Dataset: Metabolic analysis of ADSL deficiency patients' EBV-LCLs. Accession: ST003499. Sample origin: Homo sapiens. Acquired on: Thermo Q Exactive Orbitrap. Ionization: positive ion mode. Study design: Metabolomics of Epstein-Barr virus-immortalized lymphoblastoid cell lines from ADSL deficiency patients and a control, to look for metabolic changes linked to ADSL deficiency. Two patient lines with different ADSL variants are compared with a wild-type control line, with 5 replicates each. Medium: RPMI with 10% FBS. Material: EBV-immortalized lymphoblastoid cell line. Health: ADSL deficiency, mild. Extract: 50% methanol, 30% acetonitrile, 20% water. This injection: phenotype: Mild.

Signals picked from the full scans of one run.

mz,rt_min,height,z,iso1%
219.083,15.79,1.5e5,-,-
139.050,15.79,1.4e5,-,-
168.102,15.79,8.7e4,-,-
158.092,15.81,5.1e5,-,-
197.101,15.81,4.4e5,-,-
98.984,15.81,4.0e5,-,-
349.230,15.81,2.5e5,-,-
173.081,15.81,2.0e5,-,-
157.108,15.81,1.5e5,-,-
141.066,15.81,1.4e5,-,-
124.041,15.81,1.3e5,-,-
70.064,15.81,1.1e5,-,-
155.107,15.81,8.6e4,-,-
143.107,15.81,8.5e4,-,-
212.110,15.81,8.4e4,-,-
408.368,15.81,8.1e4,-,-
710.363,15.83,2.4e5,-,-
368.196,15.83,2.3e5,-,-
621.319,15.83,2.0e5,-,-
828.756,15.83,9.9e4,-,-
130.967,15.83,8.0e4,-,-
214.107,15.83,7.9e4,-,-
267.159,15.85,1.0e5,-,-
175.053,15.87,1.5e5,-,-
98.984,15.89,4.2e5,-,-
157.029,15.89,2.1e5,-,-
145.108,15.89,1.9e5,-,-
175.097,15.91,2.5e5,-,-
167.107,15.91,1.3e5,-,-
358.050,15.91,1.3e5,-,-
216.123,15.91,1.3e5,-,-
140.071,15.91,1.2e5,-,-
175.093,15.91,9.6e4,-,-
162.076,15.91,9.6e4,-,-
257.933,15.91,9.5e4,-,-
256.154,15.91,8.2e4,-,-
88.076,15.93,8.1e5,-,-
117.091,15.93,9.7e4,-,-
225.123,15.93,8.8e4,-,-
126.091,15.93,7.9e4,-,-
